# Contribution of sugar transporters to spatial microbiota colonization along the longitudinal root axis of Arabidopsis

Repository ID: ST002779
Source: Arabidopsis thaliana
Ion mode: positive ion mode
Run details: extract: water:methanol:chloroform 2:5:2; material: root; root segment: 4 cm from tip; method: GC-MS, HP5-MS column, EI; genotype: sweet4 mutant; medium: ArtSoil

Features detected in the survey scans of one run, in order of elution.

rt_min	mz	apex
8.49	98.1	3.3e3
8.49	125.1	3.1e3
8.49	83.0	1.6e3
8.49	211.1	2.5e3
8.50	205.0	1.6e3
8.50	171.1	4.5e3
8.52	186.0	3.2e3
8.52	82.0	1.5e3
8.56	262.1	9.3e3
8.56	117.0	5.7e3
8.56	172.0	4.5e3
8.57	114.0	5.1e3
8.57	87.0	4.7e3
8.57	188.0	2.9e3
8.57	158.0	2.2e3
8.57	116.0	2.1e3
8.57	189.0	2.1e3
8.57	88.0	2.0e3
8.57	144.0	1.7e3
8.57	128.0	3.2e3
8.57	259.0	3.6e3
8.58	180.0	2.9e3
8.60	201.1	1.6e3
8.62	232.1	1.9e3
8.63	66.9	2.0e3
8.64	173.1	5.6e3
8.64	155.1	2.5e3
8.64	68.0	1.3e3
8.64	128.0	4.5e3
8.64	156.1	4.2e3
8.64	99.1	3.3e3
8.64	98.0	2.2e3
8.64	84.1	4.7e3
8.64	97.0	3.1e3
8.65	293.1	2.9e3
8.65	112.0	2.0e3
8.65	204.1	1.2e4
8.65	129.0	9.6e3
8.65	203.0	8.9e3
8.65	101.0	7.3e3
8.65	106.0	5.1e3
8.65	373.1	4.8e3
8.65	217.1	4.0e3
8.65	88.0	3.4e3
8.65	143.0	2.7e3
8.65	374.0	2.3e3
8.65	171.0	1.7e3
8.65	81.0	1.6e3
8.65	89.0	1.1e4
8.65	104.0	1.1e4
8.65	70.0	9.2e3
8.65	175.0	8.6e3
8.65	175.9	6.5e3
8.65	90.9	6.1e3
8.65	102.0	5.7e3
8.65	287.0	5.7e3
8.65	138.9	4.5e3
8.65	159.0	3.8e3
8.65	92.0	2.3e3
8.65	281.0	2.2e3
8.65	311.0	2.0e3
8.65	359.0	1.9e3
8.66	239.0	1.2e4
8.66	145.0	1.1e4
8.66	120.0	1.0e4
8.66	297.1	7.3e3
8.66	113.0	6.6e3
8.66	161.0	5.7e3
8.66	89.8	5.0e3
8.66	237.0	4.3e3
8.66	387.1	4.2e3
8.66	93.0	3.2e3
8.66	108.9	2.9e3
8.66	96.0	2.8e3
8.66	251.9	2.5e3
8.66	83.0	2.5e3
8.66	295.1	1.8e3
8.66	161.9	1.7e3
8.66	174.0	1.5e3
8.66	95.0	1.6e3
8.66	108.0	2.1e3
8.66	111.1	1.6e3
8.67	264.9	1.4e3
8.67	280.0	1.4e3
8.70	224.0	2.7e3
8.70	238.0	1.9e3
8.70	254.1	2.8e3
8.70	175.0	2.7e3
8.71	217.0	1.5e3
8.71	144.1	4.6e3
8.71	286.0	1.9e3
8.73	82.0	1.8e3
8.73	145.0	1.5e3
8.73	129.0	6.4e3
8.73	101.0	6.3e3
8.73	116.0	4.1e3
8.73	85.0	3.5e3
8.73	99.0	1.7e3
8.73	172.0	1.7e3
8.73	142.0	1.3e3
8.75	164.9	1.4e3
8.75	181.0	7.5e3
8.75	155.0	6.5e3
8.75	136.9	2.4e3
8.75	171.0	7.6e3
8.75	162.9	2.4e3
8.77	83.0	2.3e3
8.77	198.0	2.2e3
8.77	228.0	1.4e3
8.78	68.0	2.7e3
8.78	265.0	1.6e3
8.78	236.0	1.5e3
8.78	211.1	4.7e3
8.78	280.1	1.4e3
8.79	185.0	1.9e3
8.80	341.0	3.2e3
8.80	429.1	1.3e3
8.81	231.1	4.3e3
8.82	106.0	5.1e3
8.83	136.0	6.6e3
8.85	129.0	2.8e3
8.86	173.0	2.3e3
8.86	218.1	7.1e3
8.86	117.0	5.6e3
8.87	219.1	3.1e3
8.87	232.0	1.5e3
8.87	100.0	3.6e3
8.91	143.0	2.8e3
8.92	341.0	1.8e3
8.93	156.1	3.8e3
8.93	85.1	2.6e3
8.99	203.0	1.6e3
9.00	201.0	1.7e3
9.00	185.0	1.6e3
9.00	117.0	8.7e3
9.00	118.0	2.7e3
9.00	112.0	5.4e3
9.00	132.0	3.6e3
9.00	162.0	3.4e3
9.01	256.0	3.6e3
9.01	84.0	1.5e3
9.01	145.0	1.5e3
9.02	277.1	1.4e3
9.02	248.1	1.0e4
9.02	86.0	6.7e3
9.02	100.0	4.7e3
9.02	276.1	3.5e3
9.02	249.1	3.4e3
9.02	250.0	1.5e3
9.03	133.0	6.1e3
9.03	116.0	3.3e3
9.03	172.0	5.2e3
9.03	129.0	3.5e3
9.03	173.0	3.4e3
9.03	218.1	1.8e3
9.04	183.0	4.9e3
9.04	156.1	2.5e3
9.04	109.0	2.0e3
9.04	68.0	1.7e3
9.04	81.0	1.6e3
9.04	111.0	1.5e3
9.05	217.0	1.6e3
9.08	98.0	1.9e3
9.09	325.0	1.1e4
9.09	175.0	1.5e3
9.09	266.9	1.4e3
9.09	345.0	1.3e3
9.09	310.9	1.6e3
9.09	192.9	1.3e3
9.10	240.0	2.1e3
9.11	116.0	4.9e3
9.11	100.9	1.9e3
9.11	144.0	1.7e3
9.14	71.1	6.1e3
9.14	113.1	3.8e3
9.14	84.1	1.9e3
9.14	85.1	4.7e3
9.14	254.1	3.9e3
9.14	203.0	2.3e3
9.14	83.0	2.1e3
9.14	185.0	1.8e3
9.14	201.0	1.5e3
9.14	99.0	1.4e3
9.14	239.0	1.4e3
9.15	180.0	2.5e3
9.15	136.0	1.4e3
9.19	98.0	1.6e3
9.20	129.0	2.0e3
9.22	183.0	2.6e3
9.22	221.0	1.6e3
9.24	281.0	1.7e3
9.25	115.0	2.8e3
9.26	129.0	2.6e3
9.26	144.0	1.6e3
9.26	116.0	3.4e3
9.26	179.0	1.9e3
9.27	100.0	6.6e3
9.27	202.1	3.4e3
9.27	186.0	3.4e3
9.27	218.0	1.3e3
